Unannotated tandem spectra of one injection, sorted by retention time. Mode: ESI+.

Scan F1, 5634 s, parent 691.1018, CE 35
309.1835 <12%>
406.3838 <9%>
428.3419 <10%>
459.4264 <8%>
499.9324 <11%>
517.5567 <13%>
532.3510 <8%>
569.6843 <9%>
573.5336 <9%>
589.4960 <14%>
607.1093 <10%>
631.3891 <21%>
647.4429 <13%>
654.8317 <8%>
655.7748 <11%>
659.6167 <8%>
672.3796 <60%>
673.5660 <100%>

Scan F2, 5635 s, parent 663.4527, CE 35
551.3203 <40%>
552.4041 <15%>
607.3687 <100%>
608.4057 <32%>

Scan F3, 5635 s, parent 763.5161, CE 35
505.5078 <19%>
508.5088 <18%>
513.3562 <15%>
545.6094 <29%>
581.3110 <21%>
590.2678 <16%>
617.4984 <15%>
619.8016 <16%>
622.0317 <28%>
702.7307 <18%>
703.5942 <22%>
705.5961 <34%>
709.7374 <31%>
717.6573 <60%>
727.5626 <18%>
744.8188 <42%>
745.4668 <100%>
746.4784 <27%>

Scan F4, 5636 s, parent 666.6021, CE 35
497.3315 <7%>
510.1395 <4%>
535.6548 <14%>
550.5830 <4%>
552.1878 <7%>
553.2529 <23%>
554.4557 <30%>
592.3881 <5%>
606.7171 <10%>
608.5041 <9%>
609.4433 <38%>
610.4923 <100%>
617.5992 <5%>
621.4077 <5%>
631.2508 <6%>
648.1169 <6%>
648.7378 <14%>
649.4756 <14%>

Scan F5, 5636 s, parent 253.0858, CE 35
94.9300 <7%>
123.0491 <7%>
129.0294 <10%>
150.9805 <100%>
152.0817 <11%>
167.1643 <6%>
177.1605 <6%>
183.1102 <7%>
185.1027 <6%>
195.0979 <13%>
197.0973 <9%>
207.1413 <10%>
211.0577 <7%>
212.0403 <7%>
217.2303 <9%>
225.1430 <18%>
235.1086 <48%>
238.1670 <17%>

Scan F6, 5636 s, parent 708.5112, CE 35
607.3955 <12%>
608.4521 <9%>
663.4075 <100%>
664.5140 <48%>

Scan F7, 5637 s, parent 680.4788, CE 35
314.3394 <19%>
410.4248 <15%>
429.4444 <13%>
462.5438 <11%>
478.5650 <11%>
487.2187 <16%>
488.7342 <36%>
526.4772 <12%>
531.5127 <14%>
617.8261 <16%>
620.4963 <41%>
622.9544 <12%>
633.8472 <20%>
637.7668 <27%>
644.6288 <12%>
661.8725 <64%>
662.7271 <100%>
663.6446 <17%>

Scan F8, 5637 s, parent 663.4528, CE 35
495.3074 <5%>
551.3699 <43%>
552.3228 <20%>
607.3856 <100%>
608.3868 <44%>

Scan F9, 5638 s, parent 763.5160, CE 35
255.9981 <23%>
519.2687 <15%>
547.6170 <26%>
573.5158 <15%>
591.3158 <14%>
603.6583 <17%>
661.3680 <20%>
663.5773 <18%>
673.4460 <14%>
688.5987 <12%>
691.8409 <20%>
702.8413 <50%>
703.5322 <28%>
704.7867 <28%>
718.3812 <17%>
722.3442 <12%>
745.4468 <100%>
746.9052 <12%>

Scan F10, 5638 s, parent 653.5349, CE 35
401.3760 <5%>
599.7648 <5%>
634.9266 <17%>
635.6580 <100%>

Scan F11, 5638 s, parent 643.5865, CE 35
281.2434 <12%>
291.1997 <17%>
323.2717 <15%>
390.3034 <29%>
391.2747 <15%>
437.2473 <18%>
553.9976 <21%>
558.4673 <11%>
581.8008 <15%>
583.4071 <19%>
585.4888 <14%>
597.6358 <34%>
599.7079 <26%>
600.7943 <13%>
614.8076 <11%>
624.5585 <30%>
625.4507 <100%>
626.2866 <33%>

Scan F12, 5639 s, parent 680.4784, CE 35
265.7579 <15%>
353.3654 <19%>
379.3143 <15%>
399.3090 <18%>
449.2897 <13%>
487.5393 <24%>
495.5045 <13%>
523.4328 <21%>
592.3069 <16%>
603.4989 <15%>
622.4758 <13%>
633.7881 <24%>
635.0543 <30%>
643.9293 <15%>
644.5399 <20%>
661.5309 <66%>
662.6635 <100%>
663.5563 <20%>

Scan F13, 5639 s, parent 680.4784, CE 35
253.0966 <12%>
356.3956 <13%>
403.2079 <13%>
451.4116 <24%>
477.1580 <21%>
484.3707 <15%>
492.9711 <12%>
590.9710 <13%>
607.2706 <15%>
620.8075 <16%>
621.6464 <20%>
625.5244 <17%>
639.5763 <31%>
646.6027 <13%>
647.8432 <22%>
662.7466 <56%>
663.6519 <100%>
664.4615 <14%>

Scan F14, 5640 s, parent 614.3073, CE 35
282.2320 <12%>
283.3359 <14%>
369.2828 <15%>
441.3568 <14%>
539.5054 <19%>
553.3845 <13%>
554.5347 <24%>
557.4182 <14%>
564.2633 <14%>
565.3429 <17%>
567.5717 <40%>
568.3513 <27%>
569.4073 <26%>
577.5094 <15%>
582.3418 <15%>
595.4755 <58%>
596.4817 <100%>
597.4194 <18%>

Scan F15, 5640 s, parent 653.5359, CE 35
387.1744 <5%>
389.3667 <4%>
403.2770 <5%>
634.8464 <18%>
635.5981 <100%>

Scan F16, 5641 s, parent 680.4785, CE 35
399.3542 <20%>
422.4053 <12%>
434.5097 <9%>
445.2219 <12%>
492.5949 <9%>
505.7558 <11%>
563.5880 <11%>
565.5884 <12%>
585.3759 <9%>
592.6520 <9%>
634.9727 <18%>
637.5098 <15%>
639.2484 <13%>
645.0356 <9%>
654.7349 <11%>
661.6198 <39%>
662.6945 <100%>
663.4516 <14%>

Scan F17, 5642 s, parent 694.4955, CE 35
607.3907 <6%>
663.4072 <100%>

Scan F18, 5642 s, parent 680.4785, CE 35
280.9589 <10%>
310.1114 <10%>
447.5072 <18%>
485.5528 <13%>
551.4988 <10%>
569.4205 <13%>
607.3076 <15%>
619.6329 <8%>
621.5372 <28%>
623.6859 <10%>
624.7560 <17%>
625.5406 <16%>
633.2108 <14%>
635.4124 <12%>
645.4062 <15%>
662.5683 <27%>
663.3646 <100%>
664.3630 <17%>

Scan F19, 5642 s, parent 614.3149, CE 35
249.2289 <24%>
283.1591 <12%>
293.1126 <21%>
311.2981 <12%>
385.3643 <12%>
409.2507 <16%>
465.5410 <11%>
501.4857 <11%>
509.6746 <15%>
539.2402 <18%>
551.2781 <12%>
557.3683 <11%>
567.6836 <53%>
572.7294 <12%>
579.1357 <16%>
595.4692 <79%>
596.5283 <100%>
597.4556 <16%>

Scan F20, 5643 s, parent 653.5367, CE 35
387.0767 <4%>
389.3403 <5%>
403.3401 <6%>
617.6147 <5%>
635.0184 <27%>
635.6897 <100%>

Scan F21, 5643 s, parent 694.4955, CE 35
607.3962 <6%>
663.3825 <100%>

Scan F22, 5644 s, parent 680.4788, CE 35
329.2379 <13%>
377.2344 <19%>
387.3135 <13%>
399.3107 <14%>
408.9827 <13%>
445.3893 <16%>
465.3237 <14%>
489.7155 <14%>
492.7780 <13%>
495.4466 <21%>
551.3345 <12%>
617.7806 <22%>
621.5994 <13%>
625.4950 <20%>
635.7109 <23%>
639.5866 <13%>
662.7274 <44%>
663.5229 <100%>

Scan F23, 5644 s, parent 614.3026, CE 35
227.1923 <11%>
347.1700 <8%>
451.3893 <9%>
533.2454 <10%>
550.1100 <12%>
553.4334 <16%>
567.6370 <41%>
569.5776 <11%>
571.5091 <15%>
573.1953 <10%>
577.0690 <12%>
578.1506 <11%>
579.3249 <8%>
583.3178 <9%>
586.4861 <14%>
595.5816 <100%>
596.4645 <60%>
597.2947 <18%>

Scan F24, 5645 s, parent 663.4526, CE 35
497.4270 <5%>
551.3367 <13%>
552.3325 <55%>
553.4026 <36%>
607.8215 <42%>
608.5281 <100%>
609.4077 <71%>
647.5668 <7%>

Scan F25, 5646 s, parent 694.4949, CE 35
607.4435 <6%>
663.4073 <100%>

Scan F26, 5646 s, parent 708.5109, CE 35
607.3526 <18%>
663.3566 <100%>

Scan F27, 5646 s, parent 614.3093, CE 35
277.2857 <14%>
295.2089 <10%>
376.0007 <14%>
383.3180 <13%>
415.3182 <12%>
465.1226 <11%>
469.4476 <10%>
539.2307 <14%>
555.4467 <18%>
556.8868 <11%>
567.6238 <35%>
568.5356 <16%>
570.0759 <14%>
572.7384 <12%>
578.2556 <18%>
591.2006 <10%>
595.5526 <100%>
596.7151 <97%>

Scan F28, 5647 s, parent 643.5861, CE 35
390.4380 <18%>
455.3192 <15%>
509.7064 <13%>
513.5535 <14%>
525.5264 <13%>
544.0744 <11%>
558.5208 <14%>
569.1028 <14%>
582.8784 <12%>
585.1799 <16%>
597.7221 <19%>
599.6081 <16%>
602.0758 <21%>
607.3471 <28%>
611.9710 <13%>
624.7684 <88%>
625.6033 <100%>
626.6573 <20%>

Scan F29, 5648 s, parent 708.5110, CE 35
607.3871 <17%>
663.4124 <100%>

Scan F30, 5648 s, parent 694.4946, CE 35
607.3974 <5%>
608.3314 <6%>
663.4282 <87%>
664.4205 <100%>

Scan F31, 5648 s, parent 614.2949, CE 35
369.3282 <18%>
425.1369 <17%>
442.7379 <17%>
490.5091 <16%>
509.5781 <33%>
523.3358 <16%>
539.2995 <24%>
553.4938 <26%>
554.3892 <17%>
555.5638 <23%>
567.6729 <67%>
568.5079 <16%>
572.3908 <23%>
573.4291 <17%>
578.0537 <37%>
595.5833 <100%>
596.5112 <88%>
597.2884 <21%>

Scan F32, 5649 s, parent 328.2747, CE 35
250.1389 <4%>
282.3342 <8%>
309.2626 <34%>
310.2148 <100%>

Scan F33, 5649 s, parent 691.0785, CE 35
295.2137 <16%>
398.3361 <23%>
487.4805 <13%>
491.4006 <13%>
544.1036 <14%>
553.5001 <20%>
627.3728 <13%>
630.3638 <25%>
631.6556 <12%>
633.2783 <25%>
634.3705 <16%>
641.5106 <14%>
644.3956 <23%>
645.6304 <35%>
646.4589 <18%>
672.6149 <100%>
673.5284 <72%>
679.8629 <13%>

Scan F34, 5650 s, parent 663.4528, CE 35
495.3594 <7%>
551.2947 <51%>
607.3751 <100%>

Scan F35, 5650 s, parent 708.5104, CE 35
607.3741 <18%>
663.4128 <100%>

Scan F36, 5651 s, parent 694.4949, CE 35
607.3875 <6%>
608.4300 <6%>
663.4247 <100%>
664.4588 <63%>

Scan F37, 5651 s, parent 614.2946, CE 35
237.2379 <13%>
289.2817 <17%>
339.3541 <13%>
358.3782 <12%>
443.3279 <12%>
509.4738 <18%>
525.3171 <27%>
555.2236 <12%>
567.5839 <46%>
568.6496 <21%>
569.8731 <22%>
571.6710 <14%>
573.2892 <16%>
577.3976 <23%>
578.3867 <21%>
595.5357 <68%>
596.4945 <100%>
597.4442 <28%>

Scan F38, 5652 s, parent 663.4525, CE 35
495.3477 <7%>
551.3564 <49%>
607.3712 <100%>

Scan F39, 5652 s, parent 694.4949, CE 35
607.3066 <5%>
663.3841 <100%>
664.4195 <77%>

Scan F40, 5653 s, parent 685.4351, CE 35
282.2999 <11%>
373.4434 <11%>
465.3304 <9%>
469.5375 <9%>
475.2609 <8%>
551.6161 <9%>
558.5466 <22%>
595.7547 <12%>
597.7640 <10%>
599.5498 <19%>
625.4540 <19%>
626.5405 <12%>
639.3238 <20%>
640.2909 <13%>
641.7748 <8%>
643.8092 <10%>
666.9494 <100%>
667.7706 <56%>

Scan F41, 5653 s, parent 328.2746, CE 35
129.0027 <7%>
143.1317 <5%>
155.0296 <5%>
213.1205 <8%>
214.1674 <5%>
227.0630 <6%>
228.1900 <4%>
249.1068 <8%>
250.2356 <8%>
281.1840 <5%>
282.3206 <5%>
309.2163 <67%>
310.2620 <100%>

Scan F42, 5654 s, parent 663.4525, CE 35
495.3163 <7%>
551.3065 <51%>
607.3660 <100%>

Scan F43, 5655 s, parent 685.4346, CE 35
325.2523 <23%>
391.1172 <25%>
423.2592 <21%>
463.3500 <17%>
529.4195 <19%>
543.6622 <17%>
558.4472 <33%>
559.4961 <23%>
567.6468 <18%>
589.3483 <19%>
598.7159 <20%>
625.6089 <39%>
627.0883 <61%>
636.3996 <20%>
638.9807 <27%>
653.7276 <22%>
666.6841 <87%>
667.4693 <100%>

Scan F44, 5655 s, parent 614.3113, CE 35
383.3470 <21%>
415.0523 <22%>
424.2834 <31%>
466.3998 <14%>
483.5811 <18%>
495.3176 <13%>
509.7199 <16%>
547.3437 <19%>
550.5347 <18%>
553.7365 <14%>
554.4705 <29%>
555.3424 <31%>
564.7648 <20%>
567.4891 <41%>
577.6133 <24%>
595.3765 <100%>
596.4156 <63%>
597.2236 <46%>

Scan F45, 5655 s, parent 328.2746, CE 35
110.9884 <4%>
128.9846 <6%>
143.1348 <4%>
155.0862 <4%>
213.1893 <6%>
214.1396 <4%>
227.2041 <6%>
249.2415 <8%>
250.2250 <7%>
281.2620 <4%>
282.3079 <6%>
292.3060 <4%>
309.3436 <74%>
310.2945 <100%>

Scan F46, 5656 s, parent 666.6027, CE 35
308.6714 <5%>
348.2152 <5%>
433.4223 <6%>
493.2907 <4%>
553.3962 <15%>
554.4144 <33%>
561.5076 <6%>
609.0954 <21%>
610.4080 <100%>
617.3958 <5%>
620.0257 <10%>
621.3902 <10%>
629.7206 <5%>
631.0823 <8%>
635.8029 <4%>
647.9342 <18%>
648.7023 <54%>
649.8226 <8%>

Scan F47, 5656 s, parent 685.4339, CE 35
347.2723 <17%>
361.0551 <20%>
385.1022 <23%>
512.4186 <21%>
558.4547 <17%>
594.8973 <14%>
598.4868 <26%>
621.3320 <18%>
625.8564 <16%>
626.5644 <17%>
636.1883 <21%>
639.7435 <41%>
649.5533 <19%>
653.4749 <18%>
657.5571 <16%>
666.7339 <100%>
667.5613 <66%>
668.5136 <14%>

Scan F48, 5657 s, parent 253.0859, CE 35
122.9836 <5%>
128.9684 <9%>
137.0749 <4%>
151.0143 <100%>
152.0584 <5%>
164.9364 <5%>
175.0033 <5%>
177.0972 <5%>
193.0161 <7%>
195.1495 <7%>
211.0685 <10%>
212.0987 <5%>
217.1324 <5%>
225.1718 <14%>
232.1516 <4%>
235.0575 <38%>
238.1845 <14%>

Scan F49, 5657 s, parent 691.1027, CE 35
222.1548 <11%>
435.1091 <9%>
436.9125 <12%>
484.2434 <9%>
508.5587 <9%>
527.2999 <9%>
533.3145 <11%>
618.0432 <10%>
619.8190 <12%>
629.3819 <17%>
630.3582 <10%>
641.3028 <11%>
649.6973 <10%>
653.4316 <14%>
654.5568 <14%>
655.4428 <14%>
672.5536 <100%>
673.4385 <66%>

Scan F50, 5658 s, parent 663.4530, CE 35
495.3588 <5%>
551.3503 <44%>
552.3934 <18%>
607.3870 <100%>
608.3839 <37%>

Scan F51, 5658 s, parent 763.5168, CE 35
333.1467 <19%>
363.1091 <20%>
421.4476 <20%>
522.6780 <26%>
649.3445 <21%>
662.3939 <25%>
663.4405 <69%>
687.1221 <28%>
703.0530 <25%>
720.8353 <23%>
721.9318 <19%>
727.5941 <47%>
728.5958 <20%>
729.3227 <20%>
744.9201 <76%>
745.5845 <100%>
746.9123 <25%>
747.8858 <58%>

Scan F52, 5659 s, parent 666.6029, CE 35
436.1465 <5%>
464.2832 <5%>
498.4022 <5%>
550.8574 <5%>
553.3932 <29%>
554.3689 <31%>
566.8494 <5%>
581.6475 <5%>
607.4095 <6%>
608.5414 <6%>
609.4830 <30%>
610.4692 <100%>
621.5393 <5%>
623.1171 <7%>
635.0652 <7%>
648.4002 <45%>
649.4561 <8%>
657.1111 <10%>

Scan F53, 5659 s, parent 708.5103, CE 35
607.4482 <17%>
608.4123 <5%>
663.4273 <100%>
664.4417 <50%>
691.5461 <5%>

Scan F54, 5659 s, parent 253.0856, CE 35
123.0269 <7%>
129.1167 <8%>
151.0338 <100%>
152.0180 <6%>
169.1051 <6%>
175.0577 <5%>
179.1402 <8%>
193.1398 <7%>
195.1415 <18%>
197.1730 <11%>
207.0441 <7%>
211.0978 <10%>
211.9471 <10%>
217.1997 <11%>
225.2066 <11%>
234.2177 <7%>
235.2373 <47%>
238.1478 <26%>

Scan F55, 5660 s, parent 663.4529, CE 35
495.3303 <4%>
551.3495 <44%>
552.4473 <18%>
607.3833 <100%>
608.3784 <34%>

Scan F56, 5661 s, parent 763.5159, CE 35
303.2903 <24%>
418.5071 <20%>
463.3831 <18%>
501.1568 <31%>
509.4814 <27%>
575.5193 <20%>
658.4775 <31%>
662.3983 <34%>
675.8110 <22%>
700.4991 <17%>
705.6514 <19%>
717.6934 <20%>
719.4426 <31%>
727.8372 <36%>
744.4376 <25%>
745.7508 <100%>
746.6265 <35%>
748.3260 <24%>

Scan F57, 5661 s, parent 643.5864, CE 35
389.0417 <13%>
391.2640 <13%>
409.1835 <12%>
425.4032 <17%>
427.2426 <12%>
509.3083 <12%>
528.7136 <12%>
583.3300 <21%>
585.3304 <13%>
594.0721 <12%>
599.4011 <15%>
602.1130 <20%>
605.3087 <15%>
607.2912 <12%>
615.2403 <12%>
624.9249 <100%>
625.6282 <80%>
626.5522 <14%>

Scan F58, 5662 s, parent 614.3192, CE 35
265.3260 <17%>
350.1375 <19%>
468.2829 <15%>
479.3275 <13%>
511.5676 <19%>
514.7679 <13%>
539.4074 <21%>
554.6667 <20%>
555.5682 <15%>
558.7629 <24%>
565.4152 <15%>
567.5652 <48%>
569.4924 <23%>
572.5669 <17%>
595.6068 <100%>
596.5574 <84%>
597.2389 <19%>
607.8149 <16%>

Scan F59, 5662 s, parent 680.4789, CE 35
305.1845 <5%>
404.2932 <4%>
405.7792 <7%>
480.2071 <4%>
510.3401 <4%>
511.8431 <5%>
535.3875 <5%>
566.5236 <5%>
579.6948 <6%>
619.9775 <12%>
632.4327 <5%>
634.1537 <5%>
638.7447 <7%>
645.9264 <9%>
651.7621 <6%>
661.6543 <25%>
662.5741 <100%>
663.4656 <10%>

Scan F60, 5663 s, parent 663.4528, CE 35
495.3944 <4%>
551.3386 <45%>
552.3571 <25%>
607.3680 <100%>
608.3818 <51%>

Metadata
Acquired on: LTQ-FT (Thermo Fisher Scientific)
Run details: blank or medium control
Data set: LC-MS analysis of parsley
Accession: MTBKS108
